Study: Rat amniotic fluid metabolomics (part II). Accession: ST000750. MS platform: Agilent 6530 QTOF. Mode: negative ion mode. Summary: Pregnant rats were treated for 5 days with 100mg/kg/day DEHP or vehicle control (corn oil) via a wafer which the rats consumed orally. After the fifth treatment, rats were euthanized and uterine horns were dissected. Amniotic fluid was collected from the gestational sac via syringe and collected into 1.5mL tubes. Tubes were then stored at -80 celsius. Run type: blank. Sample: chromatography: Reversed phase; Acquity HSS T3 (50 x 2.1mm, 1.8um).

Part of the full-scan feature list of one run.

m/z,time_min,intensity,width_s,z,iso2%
207.836,13.27,1.7e3,40,-,-
256.944,13.28,2.0e3,5,-,-
146.956,13.28,1.7e3,6,-,-
207.932,13.32,1.9e3,67,-,-
666.803,13.33,2.3e3,5,2,-
265.851,13.34,1.7e3,46,-,-
223.098,13.37,3.7e3,7,1,-
437.055,13.38,6.4e3,21,1,12
190.933,13.38,1.8e3,4,-,-
246.908,13.42,2.3e3,13,-,-
166.924,13.42,1.8e3,144,-,-
593.333,13.42,1.8e3,5,-,-
385.170,13.43,2.7e3,19,1,-
367.129,13.46,2.6e3,5,1,-
413.199,13.48,2.1e3,18,-,-
130.947,13.49,3.1e3,6,-,-
213.113,13.51,3.4e3,5,1,-
954.990,13.56,1.9e3,5,2,-
185.118,13.56,1.9e3,6,-,-
462.178,13.57,1.8e3,5,1,-
944.000,13.58,8.2e3,5,2,-
222.113,13.58,3.9e3,5,-,-
462.203,13.68,1.6e3,4,1,-
178.972,13.70,1.5e3,3,-,-
193.090,13.76,2.1e3,20,-,-
309.101,13.78,6.5e3,24,-,-
178.973,13.78,1.7e3,91,-,-
232.916,13.82,1.7e3,77,-,-
541.265,13.85,6.9e3,6,1,-
543.280,13.86,3.2e3,5,1,-
244.909,13.87,4.5e3,37,-,-
134.866,13.87,2.3e3,344,-,-
248.902,13.87,1.8e3,28,-,-
424.197,13.90,2.5e3,6,-,-
493.154,13.90,2.1e3,6,1,-
473.184,13.90,1.5e3,7,1,-
225.112,13.91,3.5e3,6,1,-
229.143,13.92,1.6e3,5,-,-
509.238,13.93,2.0e3,5,1,-
102.957,13.94,3.0e3,141,-,-
